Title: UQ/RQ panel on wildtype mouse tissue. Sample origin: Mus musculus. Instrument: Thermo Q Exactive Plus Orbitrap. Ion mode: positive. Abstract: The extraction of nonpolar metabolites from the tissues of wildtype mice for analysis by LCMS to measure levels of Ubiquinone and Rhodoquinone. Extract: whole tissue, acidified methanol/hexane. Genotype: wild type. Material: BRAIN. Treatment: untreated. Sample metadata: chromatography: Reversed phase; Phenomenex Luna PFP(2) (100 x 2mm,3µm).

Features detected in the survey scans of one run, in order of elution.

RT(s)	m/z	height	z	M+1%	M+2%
38	742.543	3.8e4	-	-	-
38	846.468	2.7e4	-	-	-
38	874.642	4.1e4	-	-	-
38	739.548	2.8e4	-	-	-
39	831.735	2.7e4	-	-	-
39	889.578	5.0e4	-	-	-
39	873.637	8.4e4	-	-	-
39	725.531	3.8e4	-	-	-
39	632.636	3.3e4	-	-	-
39	765.530	2.7e4	-	-	-
39	772.587	9.7e4	1	42	-
39	881.606	4.3e4	-	-	-
39	847.624	3.2e4	-	-	-
39	901.797	2.7e4	-	-	-
39	621.304	6.9e4	1	42	-
39	792.248	3.2e4	-	-	-
39	749.524	5.7e4	-	-	-
39	764.510	4.5e4	-	-	-
39	830.729	3.0e4	-	-	-
39	862.504	3.0e4	-	-	-
39	603.294	2.7e4	-	-	-
40	707.543	2.6e4	-	-	-
40	768.785	3.6e4	-	-	-
40	700.530	3.3e4	-	-	-
40	760.809	3.2e4	-	-	-
40	765.526	2.8e4	-	-	-
40	616.465	3.3e4	-	-	-
40	890.463	2.6e4	-	-	-
40	873.775	3.1e4	-	-	-
41	738.546	5.3e4	-	-	-
41	773.444	4.1e4	-	-	-
41	792.857	3.4e4	-	-	-
41	792.798	2.8e4	-	-	-
41	713.445	2.6e4	-	-	-
41	768.845	4.7e4	-	-	-
41	816.566	5.9e4	-	-	-
41	706.541	5.3e4	-	-	-
41	818.591	4.6e4	-	-	-
41	797.587	8.7e4	-	-	-
41	775.579	5.4e4	-	-	-
41	907.616	3.7e4	-	-	-
41	865.647	3.4e4	-	-	-
42	657.362	2.8e4	-	-	-
42	891.651	9.1e4	1	54	23
42	899.623	6.2e4	1	45	-
42	923.633	4.4e4	-	-	-
42	805.558	5.0e4	-	-	-
42	853.503	2.4e4	-	-	-
42	873.793	4.6e4	-	-	-
42	918.546	6.4e4	1	56	-
42	742.539	5.2e4	1	35	-
42	854.551	3.9e4	-	-	-
42	931.520	2.8e4	-	-	-
42	862.504	2.7e4	-	-	-
43	818.583	5.8e4	-	-	-
43	892.507	4.1e4	1	48	-
43	850.782	2.8e4	-	-	-
43	767.543	6.5e4	-	-	-
43	741.526	4.5e4	-	-	-
43	880.509	6.7e4	-	-	-
43	866.517	3.5e4	-	-	-
43	851.547	3.0e4	-	-	-
43	775.548	6.0e4	-	-	-
43	600.504	2.9e4	-	-	-
43	932.518	2.8e4	1	68	-
43	934.521	6.4e4	1	42	-
43	908.505	3.7e4	-	-	-
43	632.635	3.0e4	-	-	-
43	873.770	5.8e4	-	-	-
43	682.487	3.7e4	-	-	-
43	601.337	3.5e4	1	38	-
43	886.559	3.5e4	-	-	-
43	877.532	2.9e4	-	-	-
43	765.516	2.5e4	-	-	-
43	846.545	7.5e4	-	-	-
43	805.572	3.5e4	-	-	-
43	817.539	2.7e4	-	-	-
44	906.621	6.3e4	-	-	-
44	877.810	4.0e4	1	39	-
44	892.502	3.0e4	-	-	-
44	911.562	3.5e4	-	-	-
44	903.810	2.8e4	-	-	-
44	860.494	7.6e4	-	-	-
44	897.484	5.0e4	-	-	-
44	764.503	4.4e4	-	-	-
44	890.444	4.0e4	-	-	-
44	902.567	3.9e4	1	71	-
44	641.367	8.1e4	1	43	-
44	851.636	4.7e4	-	-	-
44	685.392	8.0e4	-	-	-
44	803.572	4.0e4	-	-	-
44	949.518	2.8e4	-	-	-
44	730.435	2.8e4	-	-	-
44	729.420	6.2e4	-	-	-
44	901.806	5.7e4	-	-	-
44	902.815	5.3e4	-	-	-
44	914.448	3.8e4	1	50	-
44	948.498	2.7e4	-	-	-
44	878.545	2.9e4	-	-	-
44	853.665	2.7e4	-	-	-
45	896.477	6.5e4	-	-	-
45	846.740	5.7e4	-	-	-
45	906.594	4.7e4	-	-	-
45	819.559	3.9e4	-	-	-
45	920.471	2.6e4	-	-	-
45	842.555	2.5e4	-	-	-
45	823.544	9.6e4	-	-	-
45	817.515	4.8e4	-	-	-
45	764.521	3.7e4	-	-	-
45	963.474	3.2e4	-	-	-
45	882.497	9.7e4	1	48	-
45	821.529	9.4e4	-	-	-
45	923.495	3.4e4	-	-	-
45	897.765	3.1e4	-	-	-
45	686.398	2.9e4	-	-	-
45	895.735	2.7e4	-	-	-
45	701.412	8.8e4	1	50	20
45	818.556	7.8e4	-	-	-
45	866.527	7.0e4	1	60	-
45	775.530	5.6e4	-	-	-
45	854.471	4.6e4	-	-	-
45	898.475	4.2e4	-	-	-
45	947.501	3.7e4	-	-	-
45	871.752	2.9e4	-	-	-
45	912.439	7.1e4	1	49	-
45	924.482	3.6e4	-	-	-
45	964.478	2.6e4	1	70	-
45	853.490	8.9e4	-	-	-
46	764.505	4.6e4	1	56	-
46	951.496	3.2e4	-	-	-
46	922.488	2.8e4	-	-	-
46	862.510	2.6e4	-	-	-
46	893.691	2.5e4	-	-	-
46	895.720	2.7e4	-	-	-
46	845.506	6.2e4	-	-	-
46	950.490	6.1e4	-	-	-
46	775.549	6.0e4	-	-	-
46	870.522	2.9e4	-	-	-
47	853.718	3.1e4	-	-	-
47	918.541	2.4e4	-	-	-
47	902.586	3.3e4	-	-	-
47	764.594	3.4e4	-	-	-
47	862.509	3.3e4	-	-	-
48	805.573	3.2e4	-	-	-
48	876.529	5.0e4	-	-	-
48	775.575	5.7e4	-	-	-
48	816.554	6.9e4	-	-	-
48	828.538	4.8e4	1	52	-
48	873.798	4.0e4	-	-	-
48	805.560	3.7e4	-	-	-
48	892.486	2.9e4	-	-	-
48	880.507	4.7e4	-	-	-
48	875.503	3.4e4	-	-	-
48	854.555	3.4e4	-	-	-
48	792.250	3.2e4	-	-	-
48	817.474	2.4e4	-	-	-
49	845.527	2.5e4	-	-	-
49	686.394	2.6e4	-	-	-
49	776.324	2.5e4	-	-	-
49	833.597	6.7e4	-	-	-
49	764.507	4.7e4	-	-	-
49	768.322	4.4e4	-	-	-
49	792.313	2.6e4	-	-	-
49	760.218	2.4e4	-	-	-
49	773.576	3.7e4	-	-	-
49	775.593	5.4e4	-	-	-
49	820.569	5.0e4	-	-	-
50	844.531	4.1e4	-	-	-
50	765.535	3.1e4	-	-	-
50	827.713	2.9e4	-	-	-
50	877.533	2.5e4	-	-	-
50	861.493	4.7e4	-	-	-
50	885.781	4.2e4	-	-	-
50	773.446	3.5e4	-	-	-
50	868.466	4.0e4	-	-	-
50	816.699	5.8e4	-	-	-
51	884.756	5.1e4	-	-	-
51	600.510	4.0e4	-	-	-
51	873.799	3.4e4	-	-	-
51	714.545	2.4e4	-	-	-
51	819.582	2.8e4	-	-	-
51	748.556	9.3e4	-	-	-
51	886.551	4.5e4	-	-	-
51	803.563	2.9e4	-	-	-
51	776.323	2.6e4	-	-	-
51	721.558	9.7e4	-	-	-
51	876.531	4.4e4	-	-	-
51	773.589	4.0e4	-	-	-
51	818.595	4.3e4	-	-	-
51	845.531	2.7e4	-	-	-
51	775.606	6.1e4	-	-	-
51	868.481	3.8e4	-	-	-
51	892.490	2.8e4	-	-	-
51	822.589	2.5e4	-	-	-
52	775.590	5.1e4	-	-	-
52	877.530	2.5e4	-	-	-
52	874.492	3.7e4	-	-	-
52	805.562	3.5e4	-	-	-
52	850.518	2.4e4	-	-	-
52	860.633	2.8e4	-	-	-
53	925.515	2.7e4	-	-	-
53	890.466	2.5e4	-	-	-
53	839.538	8.5e4	-	-	-
53	854.561	2.6e4	-	-	-
53	789.470	9.0e4	-	-	-
53	820.742	8.2e4	-	-	-
53	844.748	7.5e4	-	-	-
53	922.787	6.2e4	-	-	-
53	873.798	7.8e4	-	-	-
53	831.736	6.6e4	-	-	-
53	847.620	4.2e4	1	38	-
53	608.392	2.7e4	-	-	-
53	926.812	2.6e4	-	-	-
53	722.518	2.5e4	-	-	-
53	606.551	9.2e4	1	34	-
53	600.510	6.8e4	-	-	-
53	890.628	4.8e4	-	-	-
53	607.390	4.0e4	-	-	-
53	769.841	3.4e4	-	-	-
53	801.689	2.4e4	-	-	-
53	775.510	6.5e4	-	-	-
53	688.578	6.4e4	1	53	-
53	768.264	5.7e4	1	62	-
53	830.712	5.6e4	-	-	-
53	647.553	4.0e4	-	-	-
54	816.555	6.0e4	-	-	-
54	648.442	5.5e4	-	-	-
54	800.544	4.8e4	-	-	-
54	876.532	3.8e4	-	-	-
54	886.547	3.6e4	-	-	-
54	844.517	2.9e4	-	-	-
54	641.510	4.1e4	-	-	-
54	630.631	7.4e4	-	-	-
54	632.639	4.8e4	1	44	-
54	615.495	2.8e4	-	-	-
54	686.395	3.2e4	-	-	-
54	621.542	2.9e4	-	-	-
55	889.599	5.5e4	-	-	-
55	830.733	4.9e4	-	-	-
55	776.323	2.8e4	-	-	-
55	691.462	6.7e4	-	-	-
55	669.545	8.2e4	1	46	27
55	896.773	4.4e4	-	-	-
55	868.464	3.3e4	-	-	-
55	862.520	3.0e4	-	-	-
55	631.625	2.9e4	-	-	-
55	820.571	4.2e4	-	-	-
55	844.528	3.9e4	1	62	-
55	800.547	3.5e4	-	-	-
55	805.571	2.9e4	-	-	-
56	941.488	2.7e4	-	-	-
56	828.715	2.7e4	-	-	-
56	831.731	5.1e4	-	-	-
56	876.521	4.1e4	-	-	-
56	623.504	2.7e4	-	-	-
56	905.767	5.7e4	-	-	-
56	907.777	5.5e4	-	-	-
56	871.759	4.0e4	-	-	-
56	865.615	3.8e4	-	-	-
56	666.465	5.9e4	-	-	-
56	853.507	3.0e4	-	-	-
56	869.484	2.6e4	-	-	-
56	631.552	2.4e4	-	-	-
56	846.495	2.4e4	-	-	-
56	906.623	6.9e4	-	-	-
56	902.821	4.9e4	-	-	-
56	890.614	4.5e4	-	-	-
56	768.322	4.4e4	-	-	-
56	861.512	4.0e4	-	-	-
56	947.661	3.8e4	1	78	-
56	850.495	3.8e4	-	-	-
56	742.547	3.3e4	-	-	-
56	642.517	2.5e4	-	-	-
56	792.313	2.4e4	-	-	-
57	636.545	5.6e4	-	-	-
57	911.555	3.5e4	-	-	-
57	655.566	3.1e4	1	32	-
57	816.567	6.4e4	-	-	-
57	816.700	5.9e4	1	44	-
57	852.499	5.2e4	-	-	-
57	876.524	5.2e4	1	50	-
57	880.506	4.8e4	-	-	-
57	773.594	3.9e4	-	-	-
57	761.303	2.5e4	-	-	-
57	890.467	2.4e4	-	-	-
57	818.589	4.6e4	-	-	-
57	654.552	2.7e4	-	-	-
57	803.566	3.5e4	-	-	-
57	908.526	2.8e4	-	-	-
57	861.489	4.2e4	-	-	-
57	831.553	3.4e4	-	-	-
57	831.738	3.1e4	-	-	-
57	862.530	2.5e4	-	-	-
58	882.485	2.8e4	-	-	-
58	912.553	2.4e4	-	-	-
58	817.562	2.9e4	-	-	-
58	866.473	2.8e4	-	-	-
58	925.513	2.7e4	-	-	-
58	886.549	4.0e4	-	-	-
58	892.492	2.8e4	-	-	-
58	819.582	2.5e4	-	-	-
58	764.523	3.9e4	-	-	-
58	890.442	3.2e4	-	-	-
58	882.502	2.7e4	-	-	-
58	816.555	7.0e4	-	-	-
58	874.496	4.7e4	-	-	-
58	839.560	8.5e4	-	-	-
59	902.593	3.2e4	-	-	-
59	866.455	2.8e4	-	-	-
59	768.788	2.4e4	-	-	-
59	861.490	4.0e4	-	-	-
59	830.502	4.8e4	-	-	-
59	764.596	2.9e4	-	-	-
59	906.622	4.9e4	-	-	-
59	845.536	2.8e4	-	-	-
59	816.693	5.0e4	-	-	-
59	861.511	2.7e4	-	-	-
60	775.583	5.3e4	-	-	-
60	902.813	4.4e4	-	-	-
60	850.498	2.7e4	-	-	-
61	816.570	5.6e4	-	-	-
61	818.581	3.9e4	-	-	-
61	892.490	2.5e4	1	63	-
62	902.821	2.5e4	-	-	-
62	803.559	3.0e4	-	-	-
63	839.559	6.5e4	-	-	-
63	775.595	5.1e4	-	-	-
63	816.572	5.1e4	-	-	-
63	876.513	3.9e4	-	-	-
63	805.554	3.3e4	-	-	-
63	850.497	2.5e4	-	-	-
63	873.797	2.9e4	-	-	-
63	839.533	7.9e4	-	-	-
63	630.620	2.4e4	-	-	-
64	831.521	2.5e4	-	-	-
64	892.495	2.8e4	-	-	-
64	902.566	2.5e4	-	-	-
64	868.480	2.6e4	-	-	-
64	880.513	3.5e4	-	-	-
65	775.604	5.9e4	-	-	-
65	861.487	3.6e4	-	-	-
65	803.569	3.2e4	-	-	-
65	805.564	3.4e4	-	-	-
65	818.597	4.0e4	-	-	-
66	861.510	3.6e4	-	-	-
66	764.601	3.4e4	-	-	-
66	850.497	2.8e4	-	-	-
66	877.521	2.4e4	1	88	-
66	889.586	4.9e4	-	-	-
66	868.466	2.8e4	-	-	-
66	839.559	8.4e4	-	-	-
66	852.504	4.4e4	1	56	-
66	868.481	2.6e4	1	72	-
67	901.802	3.2e4	-	-	-
67	890.465	2.6e4	-	-	-
67	876.520	4.2e4	-	-	-
67	830.557	3.2e4	-	-	-
67	822.584	2.8e4	-	-	-
67	748.559	8.9e4	-	-	-
67	854.553	2.8e4	-	-	-
68	820.567	4.6e4	-	-	-
68	876.529	4.0e4	-	-	-
68	738.545	3.9e4	-	-	-
68	868.466	3.2e4	-	-	-
68	845.530	2.9e4	-	-	-
68	882.489	2.5e4	-	-	-
68	775.596	5.4e4	-	-	-
68	873.800	3.3e4	-	-	-
68	742.549	3.0e4	-	-	-
68	816.700	5.3e4	-	-	-
68	902.806	2.6e4	-	-	-
68	775.577	5.8e4	-	-	-
68	764.525	3.5e4	-	-	-
69	831.525	2.6e4	-	-	-
69	853.509	2.8e4	-	-	-
69	764.600	3.3e4	-	-	-
70	614.343	4.0e4	1	51	-
70	874.492	3.6e4	-	-	-
70	876.508	4.1e4	-	-	-
70	801.548	2.7e4	-	-	-
70	658.512	2.4e4	-	-	-
70	830.553	4.2e4	-	-	-
70	816.563	5.7e4	1	33	-
70	906.624	4.3e4	-	-	-
70	899.800	3.0e4	-	-	-
70	831.522	2.4e4	-	-	-
70	868.464	3.1e4	-	-	-
70	873.779	2.7e4	-	-	-
70	775.595	5.5e4	-	-	-
70	820.557	3.6e4	-	-	-
70	776.323	3.1e4	-	-	-
71	860.509	5.5e4	-	-	-
71	818.590	4.0e4	1	56	-
71	862.501	3.2e4	1	55	-
71	764.525	3.0e4	-	-	-
71	850.498	2.6e4	-	-	-
71	749.523	4.8e4	-	-	-
71	738.547	3.9e4	-	-	-
71	830.501	4.2e4	-	-	-
71	749.541	3.6e4	-	-	-
